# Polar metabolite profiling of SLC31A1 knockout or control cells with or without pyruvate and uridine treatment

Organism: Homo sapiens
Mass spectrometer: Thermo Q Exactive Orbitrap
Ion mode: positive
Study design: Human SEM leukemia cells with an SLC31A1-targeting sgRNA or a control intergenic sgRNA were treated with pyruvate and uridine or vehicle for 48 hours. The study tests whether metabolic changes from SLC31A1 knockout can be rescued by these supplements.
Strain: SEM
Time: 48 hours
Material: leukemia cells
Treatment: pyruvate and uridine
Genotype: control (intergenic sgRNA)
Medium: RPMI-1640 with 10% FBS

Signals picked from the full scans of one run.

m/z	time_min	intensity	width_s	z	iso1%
152.047	19.79	1.5e5	124	-	-
244.190	19.79	8.3e4	93	1	19
146.980	19.79	2.7e4	89	-	-
144.066	19.82	2.8e4	89	-	-
182.077	19.85	1.4e5	75	-	-
172.133	19.85	9.6e4	101	-	-
119.040	19.85	8.4e4	59	-	-
312.899	19.85	6.2e4	33	-	-
141.051	19.85	4.0e4	59	-	-
460.821	19.85	3.5e4	22	-	-
198.001	19.87	6.9e4	36	-	-
166.064	19.87	5.2e4	69	-	-
340.914	19.87	2.8e4	30	-	-
394.846	19.87	2.7e4	31	-	-
123.040	19.90	1.9e5	73	-	-
362.897	19.90	5.4e4	42	-	-
120.023	19.90	3.0e4	70	-	-
163.033	19.90	2.7e4	39	-	-
102.055	19.92	2.8e5	53	-	-
137.050	19.92	8.4e4	58	-	-
438.838	19.92	6.0e4	25	-	-
237.993	19.92	5.5e4	42	-	-
280.983	19.92	2.9e4	23	-	-
360.863	19.92	2.8e4	27	-	-
202.922	19.92	2.7e4	38	-	-
143.040	19.95	2.8e5	66	-	-
180.044	19.95	8.8e4	66	-	-
221.017	19.95	7.9e4	36	-	-
351.936	19.95	7.1e4	13	-	-
378.872	19.95	6.9e4	31	-	-
139.018	19.95	6.9e4	67	-	-
293.004	19.95	4.2e4	20	-	-
418.892	19.95	3.9e4	16	-	-
216.011	19.95	2.7e4	31	-	-
164.067	19.98	3.7e5	75	1	10
239.139	19.98	1.7e5	90	-	-
197.017	19.98	1.4e5	36	-	-
274.994	19.98	7.3e4	16	-	-
239.027	19.98	7.3e4	31	-	-
219.983	19.98	5.0e4	34	-	-
241.155	19.98	4.5e4	99	-	-
188.176	19.98	3.8e4	23	-	-
